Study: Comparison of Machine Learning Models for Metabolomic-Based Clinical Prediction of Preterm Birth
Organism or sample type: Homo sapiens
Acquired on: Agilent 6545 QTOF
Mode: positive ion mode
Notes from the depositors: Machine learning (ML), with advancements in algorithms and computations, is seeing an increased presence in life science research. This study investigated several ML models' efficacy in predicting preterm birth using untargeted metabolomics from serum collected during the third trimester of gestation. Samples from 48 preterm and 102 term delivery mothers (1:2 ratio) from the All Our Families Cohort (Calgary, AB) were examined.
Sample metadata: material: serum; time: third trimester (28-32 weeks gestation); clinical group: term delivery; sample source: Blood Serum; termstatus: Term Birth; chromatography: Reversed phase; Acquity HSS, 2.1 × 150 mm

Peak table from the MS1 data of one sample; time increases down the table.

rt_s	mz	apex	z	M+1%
446	190.000	1.1e3	-	-
446	275.032	9.0e2	-	-
446	366.182	7.8e2	2	40
446	374.167	6.7e2	-	-
446	223.048	6.3e2	-	-
446	488.225	5.5e2	-	-
447	257.107	9.7e2	-	-
447	512.203	8.4e2	-	-
447	321.084	5.3e2	-	-
447	309.166	1.8e3	-	-
447	230.248	1.0e3	-	-
447	276.157	6.1e2	-	-
447	122.054	2.0e3	-	-
447	299.146	6.8e2	-	-
448	150.072	2.3e3	-	-
448	245.115	1.9e3	-	-
448	325.165	1.2e3	-	-
448	175.079	1.1e3	-	-
448	129.057	8.9e2	-	-
448	281.135	4.2e3	1	14
448	289.140	1.6e3	-	-
448	369.224	1.2e3	-	-
449	307.151	1.3e3	-	-
449	313.198	3.7e3	1	15
449	293.172	3.2e3	-	-
449	318.075	1.1e3	-	-
449	149.012	8.8e2	-	-
449	290.080	5.4e2	-	-
449	282.113	9.3e2	-	-
450	259.128	1.6e3	1	23
450	290.268	1.1e3	-	-
450	385.182	7.3e2	-	-
450	261.145	1.5e3	-	-
450	315.177	6.9e2	-	-
450	359.203	6.2e2	-	-
450	371.203	5.9e2	-	-
450	236.135	5.9e2	-	-
450	249.146	2.4e3	1	16
450	223.169	8.9e2	-	-
451	311.146	1.7e3	-	-
451	261.169	5.4e2	-	-
451	277.141	2.5e3	1	20
451	247.129	1.9e3	-	-
451	217.120	1.7e3	-	-
451	243.158	8.2e2	-	-
452	295.187	2.9e3	1	15
452	211.130	2.7e3	1	15
452	205.119	6.8e2	-	-
452	123.081	6.0e2	-	-
452	403.229	6.0e2	-	-
453	528.318	1.0e3	2	57
454	295.151	2.3e3	1	16
454	418.253	1.5e3	2	43
454	484.292	1.4e3	2	52
454	337.161	9.5e2	-	-
454	374.226	8.3e2	-	-
454	184.169	7.7e2	-	-
454	440.767	7.4e2	-	-
454	367.209	7.2e2	-	-
454	393.187	7.0e2	-	-
454	459.801	5.7e2	-	-
454	506.305	1.2e3	2	56
455	396.240	1.3e3	2	42
455	272.258	5.5e2	-	-
455	769.489	5.3e2	-	-
455	440.266	1.6e3	-	-
455	572.344	6.2e2	-	-
455	550.331	8.9e2	2	66
455	503.828	5.7e2	-	-
456	462.279	1.5e3	2	58
456	219.135	9.9e2	-	-
456	681.437	9.3e2	1	29
456	239.125	2.1e3	-	-
456	148.562	8.9e2	-	-
456	725.464	7.3e2	-	-
457	637.411	7.4e2	-	-
457	405.250	5.4e2	-	-
457	89.008	5.3e2	-	-
457	302.214	5.4e2	-	-
457	70.012	2.3e3	-	-
457	239.162	7.1e2	-	-
457	221.151	6.7e2	-	-
458	593.385	7.0e2	-	-
458	238.142	8.0e2	-	-
459	275.125	6.6e2	-	-
459	133.557	5.7e2	-	-
459	86.517	5.5e2	-	-
460	68.993	8.9e2	-	-
460	221.114	8.0e2	-	-
460	225.128	9.1e2	-	-
460	122.096	9.0e2	-	-
460	249.109	7.1e2	-	-
461	500.378	7.4e2	-	-
461	315.215	1.7e3	1	21
461	549.355	8.0e2	-	-
461	90.008	5.8e2	-	-
462	548.340	1.9e3	-	-
462	203.104	1.6e3	-	-
462	228.196	3.9e3	1	12
462	206.118	3.6e3	1	12
462	268.188	1.4e3	-	-
463	251.181	4.1e3	1	9
463	181.122	1.1e3	-	-
463	343.295	1.0e3	-	-
463	231.063	2.3e3	-	-
463	285.257	8.8e2	-	-
464	163.039	8.7e2	-	-
464	185.154	5.7e2	-	-
465	271.190	2.8e3	-	-
465	289.201	2.7e3	1	15
465	162.128	7.2e2	-	-
465	333.165	9.0e2	-	-
465	184.591	8.1e2	-	-
465	213.128	1.1e3	-	-
466	180.102	6.1e2	-	-
466	329.194	5.2e2	-	-
466	81.520	2.5e3	-	-
466	223.167	6.3e2	-	-
466	128.951	5.7e2	-	-
467	130.966	1.4e3	-	-
467	448.303	9.8e2	-	-
467	470.286	7.8e2	-	-
467	316.188	7.7e2	-	-
469	281.172	1.9e3	1	17
469	172.169	1.4e3	-	-
469	264.164	1.0e3	-	-
470	102.970	2.1e3	-	-
470	242.284	5.6e2	-	-
470	405.187	1.5e3	-	-
471	139.581	7.1e2	-	-
471	208.065	6.8e2	-	-
471	255.191	6.1e2	-	-
471	250.114	5.7e2	-	-
471	180.136	2.4e3	-	-
471	461.272	5.8e2	-	-
471	359.182	5.2e2	-	-
471	483.255	2.2e3	1	25
471	109.101	7.7e2	-	-
472	253.177	3.9e3	1	12
472	251.125	1.6e3	-	-
472	391.208	5.6e2	-	-
472	247.167	7.0e2	-	-
472	443.262	5.8e2	-	-
472	230.248	2.9e3	1	15
472	411.198	1.7e3	1	21
472	209.114	5.7e2	-	-
472	492.318	5.3e2	-	-
473	431.260	2.0e3	1	19
473	579.364	1.2e3	1	25
473	228.268	2.1e3	-	-
474	535.339	1.7e3	-	-
474	601.365	5.8e2	-	-
474	403.265	3.4e3	1	19
474	557.339	8.9e2	-	-
475	491.315	2.4e3	-	-
475	359.239	1.1e3	-	-
475	295.151	1.9e3	-	-
475	623.391	7.8e2	-	-
475	513.815	6.2e2	-	-
475	491.802	6.5e2	-	-
475	535.827	5.9e2	-	-
475	557.840	5.3e2	-	-
476	503.318	2.2e3	1	22
476	583.253	9.5e2	1	44
476	423.197	5.9e2	-	-
476	447.290	2.9e3	-	-
476	159.020	7.0e2	-	-
476	150.513	5.7e2	-	-
477	633.254	8.8e2	1	40
477	258.534	4.1e3	2	27
477	178.014	3.4e3	2	25
477	347.040	2.6e3	2	43
477	239.162	2.2e3	1	16
477	302.999	2.1e3	1	18
477	179.014	2.0e3	2	29
477	147.011	1.8e3	-	-
477	315.213	1.7e3	-	-
477	150.016	1.3e3	-	-
477	513.313	1.2e3	-	-
477	198.974	1.0e3	-	-
477	266.520	1.0e3	-	-
477	339.177	1.0e3	-	-
477	95.049	8.2e2	-	-
477	171.026	6.6e2	-	-
477	239.020	6.6e2	-	-
477	456.060	5.9e2	-	-
477	335.974	5.5e2	-	-
477	259.534	5.4e2	-	-
477	162.038	5.4e2	-	-
477	158.519	3.9e3	-	-
477	219.047	3.5e3	1	14
477	180.012	9.2e2	-	-
477	459.068	8.1e2	-	-
477	247.026	7.3e2	-	-
477	307.980	6.5e2	-	-
478	138.006	2.0e3	-	-
478	321.166	1.3e3	-	-
478	236.073	8.4e2	-	-
478	469.287	1.3e3	-	-
478	175.024	8.2e2	-	-
478	213.128	5.2e2	-	-
479	243.136	5.4e2	-	-
479	385.221	1.8e3	1	23
479	247.177	7.6e2	-	-
479	212.088	7.6e2	-	-
479	292.187	7.2e2	-	-
479	208.134	5.7e2	-	-
479	225.196	2.2e3	-	-
479	367.211	1.4e3	1	24
479	425.260	9.7e2	-	-
479	469.789	6.6e2	-	-
480	379.208	8.6e2	-	-
480	172.169	3.1e3	1	14
481	447.776	6.4e2	-	-
481	425.762	6.0e2	-	-
481	273.146	1.8e3	-	-
482	265.104	1.3e3	-	-
482	251.162	9.5e2	-	-
483	249.146	3.2e3	-	-
483	385.137	8.8e2	-	-
483	281.135	6.7e2	-	-
483	247.130	1.8e3	-	-
483	225.148	1.1e3	-	-
484	275.161	1.4e3	-	-
484	345.216	5.3e2	-	-
484	223.130	1.2e3	-	-
484	209.153	1.1e3	-	-
485	107.950	1.9e3	-	-
485	261.110	1.3e3	-	-
486	78.997	7.0e2	-	-
487	178.122	2.4e3	1	13
487	307.187	1.7e3	-	-
487	385.221	1.2e3	-	-
487	232.601	5.8e2	-	-
487	367.210	1.1e3	-	-
487	402.248	6.1e2	-	-
487	222.153	5.2e2	-	-
488	212.088	1.1e3	-	-
488	417.245	6.6e2	-	-
488	425.214	2.5e3	1	17
488	330.166	5.2e2	-	-
488	265.104	2.1e3	1	13
489	271.130	8.3e2	-	-
489	325.161	1.6e3	-	-
489	305.172	1.2e3	-	-
490	135.945	1.1e3	-	-
490	84.959	2.1e3	-	-
490	265.141	1.2e3	-	-
490	307.223	6.0e2	-	-
491	369.224	2.9e3	1	19
491	337.162	1.1e3	-	-
491	305.208	9.0e2	-	-
492	307.151	1.1e3	-	-
492	140.068	9.1e2	-	-
492	201.079	7.9e2	-	-
492	234.054	5.6e2	-	-
492	432.309	2.4e3	1	21
492	257.071	1.1e3	-	-
492	157.083	6.9e2	-	-
492	414.299	3.0e3	1	19
492	450.320	2.7e3	1	29
492	494.283	7.6e2	-	-
492	488.267	6.3e2	-	-
493	179.142	1.2e3	-	-
493	353.156	1.2e3	-	-
493	244.638	1.2e3	2	39
493	125.986	8.0e2	-	-
493	317.172	5.9e2	-	-
493	265.146	8.4e2	-	-
493	223.167	7.2e2	-	-
493	129.561	5.4e2	-	-
493	265.176	1.3e3	-	-
494	302.304	2.0e3	1	19
494	219.135	2.5e3	-	-
494	606.381	1.6e3	-	-
494	183.175	7.1e2	-	-
494	608.375	6.4e2	-	-
494	371.239	5.8e2	-	-
495	309.130	2.2e3	1	19
495	264.096	9.8e2	-	-
495	558.419	8.6e2	-	-
495	155.570	8.4e2	-	-
495	176.142	2.5e3	-	-
495	275.123	1.1e3	-	-
495	607.395	7.5e2	-	-
495	253.141	1.6e3	-	-
495	231.158	5.7e2	-	-
496	404.206	1.6e3	-	-
496	213.148	6.0e2	-	-
496	387.179	2.1e3	1	26
496	425.135	1.4e3	-	-
496	343.208	1.4e3	-	-
496	323.146	8.4e2	-	-
496	586.360	7.8e2	-	-
496	316.187	7.3e2	-	-
496	432.237	6.9e2	-	-
496	239.125	5.7e2	-	-
497	564.347	9.4e2	2	67
497	349.161	7.4e2	-	-
497	269.208	8.3e2	-	-
498	295.151	1.6e3	-	-
498	204.090	1.3e3	-	-
498	542.334	9.1e2	-	-
498	759.428	7.3e2	-	-
498	291.206	7.1e2	-	-
498	303.216	3.0e3	1	17
498	259.130	2.1e3	-	-
498	262.178	1.4e3	-	-
498	335.182	1.4e3	-	-
498	191.599	1.3e3	-	-
498	347.180	9.6e2	-	-
498	285.205	3.9e3	1	13
498	171.085	6.6e2	-	-
498	341.163	6.0e2	-	-
499	333.202	6.5e2	-	-
499	542.835	6.3e2	-	-
500	681.436	6.9e2	-	-
500	280.190	8.0e2	-	-
500	253.178	1.4e3	1	18
500	520.320	1.1e3	-	-
500	374.226	5.5e2	-	-
501	198.185	1.5e3	-	-
501	498.308	8.9e2	2	56
501	321.202	5.3e2	-	-
501	396.240	6.6e2	-	-
502	191.106	6.7e2	-	-
502	412.319	5.6e2	-	-
502	520.823	6.0e2	-	-
502	235.130	6.0e2	-	-
502	279.193	1.9e3	-	-
502	255.156	1.2e3	-	-
502	232.590	8.6e2	-	-
502	449.167	5.4e2	-	-
503	224.604	2.8e3	2	28
503	221.117	2.1e3	-	-
503	453.178	1.7e3	1	17
503	637.411	1.1e3	-	-
503	470.168	5.5e2	-	-
503	388.200	2.1e3	2	44
503	476.186	1.5e3	1	20
503	175.111	1.3e3	-	-
503	459.195	1.0e3	-	-
503	337.197	6.4e2	-	-
503	208.065	6.1e2	-	-
503	178.581	1.3e3	-	-
503	233.591	9.4e2	2	32
503	342.176	8.6e2	-	-
503	333.166	7.7e2	-	-
503	203.106	6.8e2	-	-
503	161.096	6.0e2	-	-
503	123.080	5.4e2	-	-
504	262.144	1.6e3	-	-
504	476.294	9.9e2	-	-
504	244.637	9.3e2	-	-
504	840.521	5.8e2	-	-
504	414.297	3.7e3	1	23
504	339.153	2.0e3	-	-
504	432.309	2.0e3	1	25
504	428.747	6.4e2	-	-
504	315.134	3.0e3	2	38
504	531.218	2.6e3	1	23
504	463.231	8.7e2	-	-
504	494.283	7.3e2	-	-
504	265.149	6.9e2	-	-
505	172.052	1.7e3	2	25
505	367.172	1.4e3	-	-
505	233.153	9.5e2	-	-
505	340.023	9.3e2	-	-
505	121.028	9.0e2	-	-
505	181.038	7.6e2	-	-
505	347.182	7.6e2	-	-
505	278.116	6.8e2	-	-
505	159.525	6.5e2	-	-
505	355.682	5.2e2	-	-
505	242.070	2.8e3	2	22
505	269.172	2.3e3	-	-
505	114.502	7.9e2	-	-
505	137.523	6.4e2	-	-
505	307.048	3.1e3	1	14
505	324.038	7.8e2	-	-
505	353.114	5.3e2	-	-
506	275.161	2.8e3	-	-
506	593.385	1.7e3	-	-
506	179.107	5.7e2	-	-
506	379.208	1.2e3	-	-
506	209.117	5.5e2	-	-
506	544.404	5.4e2	-	-
507	549.360	2.4e3	-	-
507	255.099	8.4e2	-	-
507	251.127	8.0e2	-	-
507	454.281	7.7e2	2	41
508	437.192	2.5e3	1	23
508	506.337	7.1e2	-	-
508	500.378	6.2e2	-	-
508	550.362	5.8e2	-	-
508	439.229	2.3e3	-	-
509	505.334	3.3e3	-	-
509	343.208	7.5e2	-	-
509	333.203	3.3e3	1	18
510	456.352	6.1e2	-	-
